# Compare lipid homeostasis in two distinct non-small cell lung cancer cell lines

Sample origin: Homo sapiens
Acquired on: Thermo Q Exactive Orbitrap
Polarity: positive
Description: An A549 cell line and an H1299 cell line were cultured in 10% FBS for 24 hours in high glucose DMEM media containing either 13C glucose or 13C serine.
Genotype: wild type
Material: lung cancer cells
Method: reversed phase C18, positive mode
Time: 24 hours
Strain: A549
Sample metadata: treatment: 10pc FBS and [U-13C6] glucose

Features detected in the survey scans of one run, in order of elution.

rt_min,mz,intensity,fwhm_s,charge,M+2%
5.71,319.284,2.6e5,5,1,-
5.71,299.258,2.5e5,22,-,-
5.71,421.222,2.3e5,5,1,-
5.75,796.542,5.7e5,6,1,16
5.76,335.165,1.1e6,7,1,6
5.76,477.096,8.6e5,8,1,8
5.76,669.323,7.8e5,6,1,10
5.76,415.105,5.5e5,8,1,36
5.76,440.358,5.2e5,9,1,-
5.76,499.078,4.3e5,9,1,-
5.78,691.305,1.3e6,6,1,12
5.78,439.150,4.1e5,7,1,-
5.78,811.254,3.7e5,6,1,17
5.78,323.255,3.2e5,12,1,-
5.78,397.139,2.4e5,8,-,-
5.78,699.263,2.4e5,8,1,-
5.78,749.264,2.3e5,6,1,40
5.79,752.515,9.1e5,6,1,13
5.81,365.135,3.5e6,6,1,3
5.81,343.154,1.1e6,6,1,-
5.81,324.253,1.0e6,5,1,-
5.81,346.235,7.3e5,5,1,-
5.81,525.180,2.9e5,5,1,-
5.82,396.332,2.6e5,9,1,-
5.83,708.489,1.3e6,5,1,9
5.84,269.247,5.4e5,6,1,-
5.84,440.267,4.8e5,5,1,-
5.85,445.223,4.3e5,5,1,-
5.85,467.205,3.1e5,5,1,-
5.89,664.463,1.6e6,5,1,11
5.89,335.279,2.4e5,8,1,-
5.89,546.374,2.6e5,5,2,-
5.92,524.361,2.4e5,7,2,-
5.94,620.437,1.7e6,5,1,8
5.95,313.235,3.9e5,9,-,-
5.96,502.348,2.3e5,7,2,-
5.97,291.253,8.1e5,9,1,-
5.98,308.279,2.5e5,8,1,-
5.99,576.411,1.7e6,6,1,8
5.99,249.185,3.6e5,10,1,-
5.99,942.637,2.4e5,7,1,-
6.00,355.224,3.2e5,7,1,38
6.01,339.157,4.1e5,5,1,-
6.01,390.170,3.1e5,5,1,-
6.01,412.151,2.9e5,6,1,-
6.01,482.405,2.4e5,6,1,-
6.01,438.379,2.3e5,5,-,-
6.03,377.326,2.4e5,5,1,-
6.04,335.125,1.7e6,6,1,-
6.04,313.143,1.0e6,6,1,-
6.04,421.232,4.6e5,6,1,-
6.04,299.161,2.9e5,6,-,-
6.04,269.208,2.5e5,9,1,-
6.06,532.384,1.7e6,6,1,6
6.06,289.154,1.2e6,6,1,-
6.06,211.109,6.3e5,6,1,-
6.06,383.204,4.3e5,7,1,-
6.06,361.222,3.9e5,7,1,-
6.06,298.347,3.6e5,8,1,-
6.06,898.610,3.2e5,8,1,19
6.07,513.094,4.5e5,9,1,-
6.07,255.243,4.2e5,8,1,-
6.07,352.245,4.1e5,7,1,-
6.07,524.431,3.2e5,6,1,-
6.08,200.201,3.3e6,6,1,-
6.08,719.336,1.1e6,6,1,11
6.08,349.180,1.0e6,7,1,6
6.08,222.183,8.2e5,6,1,-
6.08,330.263,5.6e5,6,1,-
6.08,697.354,5.4e5,6,1,-
6.08,270.242,3.5e5,7,1,-
6.08,839.285,3.0e5,6,1,24
6.08,261.125,2.6e5,9,1,-
6.10,491.112,8.4e5,9,1,9
6.10,429.121,5.6e5,8,1,37
6.10,854.583,5.1e5,8,1,-
6.10,579.293,2.4e5,5,1,-
6.10,411.155,2.3e5,8,-,-
6.10,302.214,2.3e5,8,-,-
6.10,317.114,2.2e5,8,1,-
6.11,205.086,3.4e6,8,1,-
6.11,488.358,1.2e6,6,1,5
6.11,230.248,9.8e5,9,1,-
6.11,453.165,3.3e5,9,1,-
6.11,551.240,2.4e5,7,1,-
6.11,546.285,2.3e5,8,1,-
6.13,273.185,4.3e5,8,1,-
6.14,371.326,1.2e6,7,1,-
6.14,268.263,8.5e5,6,1,-
6.14,810.557,6.2e5,7,1,12
6.14,207.032,5.3e5,12,-,-
6.14,363.287,3.6e5,7,1,-
6.14,282.279,3.2e5,7,1,-
6.14,322.271,2.8e5,6,1,-
6.14,275.144,2.8e5,7,-,-
6.16,271.220,1.2e6,8,1,4
6.16,393.308,1.1e6,6,1,5
6.17,367.178,2.6e5,102,-,-
6.18,766.531,7.8e5,7,1,12
6.18,411.093,7.5e5,5,1,16
